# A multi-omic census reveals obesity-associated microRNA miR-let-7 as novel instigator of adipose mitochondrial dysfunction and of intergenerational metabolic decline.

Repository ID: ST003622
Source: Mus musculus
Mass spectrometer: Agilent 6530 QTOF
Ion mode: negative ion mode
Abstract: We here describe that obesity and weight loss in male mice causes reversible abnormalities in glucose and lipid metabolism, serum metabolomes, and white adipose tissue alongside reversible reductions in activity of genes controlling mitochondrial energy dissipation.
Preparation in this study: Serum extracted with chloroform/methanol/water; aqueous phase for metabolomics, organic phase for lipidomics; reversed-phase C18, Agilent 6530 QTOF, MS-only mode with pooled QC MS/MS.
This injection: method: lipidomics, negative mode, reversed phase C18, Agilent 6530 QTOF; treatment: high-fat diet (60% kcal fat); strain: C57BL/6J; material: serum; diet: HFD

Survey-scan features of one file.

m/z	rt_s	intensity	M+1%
219.008	189	1.2e3	-
621.002	189	1.1e3	-
423.151	189	1.5e3	-
619.385	189	1.4e3	-
101.935	189	1.3e3	-
217.122	190	1.9e3	-
493.257	191	1.5e3	-
494.361	191	1.2e3	51
559.470	192	2.2e3	45
862.544	192	1.6e3	46
375.181	192	1.2e3	-
403.123	192	1.1e3	-
465.303	192	1.9e3	42
513.244	192	1.8e3	-
914.504	192	1.7e3	-
1000.504	192	1.5e3	61
633.486	192	1.3e3	-
622.382	193	3.1e3	-
349.239	193	3.0e3	-
475.267	193	2.6e3	46
641.467	193	2.4e3	48
1129.713	193	2.2e3	76
989.483	193	1.8e3	64
765.473	193	1.3e3	-
280.982	193	1.2e3	-
1211.718	193	1.1e3	-
661.472	193	3.4e3	51
423.269	193	3.1e3	36
1202.251	193	3.0e3	49
1053.730	193	3.0e3	81
623.377	193	2.4e3	-
543.236	193	2.1e3	42
505.271	193	2.0e3	46
581.231	193	2.0e3	42
1047.710	193	2.0e3	74
1135.730	193	1.9e3	62
529.273	193	1.9e3	-
683.462	193	1.8e3	44
965.709	193	1.7e3	80
557.274	193	1.6e3	-
503.217	193	1.4e3	-
601.459	193	1.1e3	-
443.253	193	1.1e3	-
913.500	194	3.2e3	-
377.237	194	2.9e3	-
431.239	194	2.4e3	-
421.210	194	2.3e3	-
995.501	194	1.7e3	56
341.203	194	1.7e3	-
775.497	194	1.3e3	-
597.232	194	1.1e3	-
686.250	194	1.9e3	-
773.266	194	1.8e3	36
709.484	194	1.5e3	-
595.250	194	1.1e3	-
387.257	195	1.9e3	-
597.384	195	1.8e3	38
253.033	195	1.6e3	-
448.231	195	1.5e3	-
715.476	195	1.5e3	-
482.155	195	1.3e3	-
297.085	195	1.2e3	-
595.243	195	1.2e3	-
761.233	195	1.1e3	-
767.249	195	2.2e3	-
647.417	196	2.3e3	40
806.558	196	1.6e3	-
849.255	196	1.5e3	-
791.493	196	1.3e3	-
277.188	197	1.7e3	-
225.009	197	1.4e3	-
121.034	198	1.8e3	-
155.006	198	1.6e3	-
283.036	198	1.5e3	-
358.998	198	1.4e3	-
490.282	198	1.2e3	-
976.507	199	3.3e3	66
254.222	199	2.0e3	-
155.002	199	1.5e3	-
437.275	199	1.1e3	-
113.991	199	2.2e3	-
335.037	199	1.6e3	-
352.211	199	1.1e3	-
465.308	200	2.3e3	-
544.386	200	2.2e3	46
225.007	200	1.9e3	-
495.367	201	2.2e3	38
219.009	201	1.1e3	-
239.098	201	2.2e3	-
731.474	201	1.6e3	-
446.202	202	2.5e3	-
607.422	202	2.2e3	54
495.270	202	1.7e3	-
339.212	202	1.3e3	-
352.248	202	1.2e3	-
572.434	203	1.9e3	53
433.254	203	1.5e3	-
146.974	203	1.3e3	-
474.364	203	1.1e3	44
671.451	203	2.1e3	60
101.004	203	1.9e3	-
423.148	203	1.4e3	-
321.002	203	1.2e3	-
747.470	204	1.5e3	53
333.277	204	2.3e3	-
113.074	205	3.1e3	-
225.007	205	2.0e3	-
656.889	205	1.2e3	-
792.863	205	1.2e3	-
384.936	205	1.1e3	-
233.031	205	1.9e3	-
983.010	205	1.7e3	-
181.070	205	1.7e3	-
520.911	205	1.4e3	-
591.434	206	3.3e3	49
138.021	206	1.4e3	-
101.004	207	1.7e3	-
952.510	207	1.5e3	67
1024.505	207	1.4e3	81
638.439	207	3.4e3	41
471.271	207	2.3e3	-
390.275	207	2.0e3	-
423.146	208	1.3e3	-
197.052	208	1.6e3	-
369.302	208	1.3e3	-
138.024	208	1.1e3	-
430.156	208	1.1e3	-
621.436	209	1.1e3	58
664.452	209	1.3e3	56
255.362	209	1.1e3	-
388.031	211	1.2e3	-
703.005	211	1.2e3	-
703.444	211	1.5e3	56
687.450	211	1.5e3	56
448.177	211	1.2e3	-
377.268	211	1.1e3	-
1370.776	212	2.3e3	100
1647.987	212	2.0e3	-
805.987	213	2.5e3	-
239.099	213	2.3e3	-
179.056	213	1.4e3	-
965.999	213	1.1e3	-
849.569	213	1.4e3	55
627.427	214	2.2e3	-
639.410	214	1.6e3	55
359.001	214	1.3e3	-
101.005	215	1.8e3	-
374.995	216	1.6e3	-
423.150	216	1.5e3	-
700.480	217	1.9e3	-
621.002	218	1.6e3	-
160.977	219	1.3e3	-
630.476	219	1.2e3	-
357.282	219	2.0e3	-
357.279	220	2.2e3	-
423.313	220	2.0e3	-
217.121	220	1.8e3	-
283.037	220	1.5e3	-
225.007	220	1.4e3	-
352.216	220	1.1e3	-
155.006	221	1.7e3	-
415.307	221	1.5e3	-
118.972	221	1.1e3	-
677.435	222	2.2e3	52
335.037	222	1.5e3	-
792.545	222	1.3e3	-
687.262	222	2.9e3	-
311.171	222	1.6e3	-
397.232	222	1.4e3	-
179.059	222	1.3e3	-
195.086	222	1.3e3	-
379.255	222	1.1e3	-
319.233	222	1.1e3	-
368.246	223	3.2e3	-
605.260	223	2.9e3	35
381.240	223	2.7e3	31
351.252	223	2.1e3	-
669.456	223	1.9e3	-
101.003	223	1.9e3	-
851.268	223	1.6e3	-
835.531	223	1.6e3	57
253.033	223	1.5e3	-
358.996	223	1.3e3	-
280.982	223	1.1e3	-
693.279	223	2.8e3	30
753.523	223	2.5e3	57
277.186	223	2.3e3	-
501.245	223	1.8e3	35
769.266	223	1.6e3	43
463.248	223	1.5e3	-
433.255	223	1.3e3	-
1204.264	223	1.2e3	59
477.281	223	1.2e3	-
515.260	223	1.1e3	-
395.279	224	2.1e3	-
333.279	224	1.6e3	-
359.001	224	1.5e3	-
341.230	224	1.3e3	-
635.450	224	1.2e3	-
375.178	224	1.1e3	-
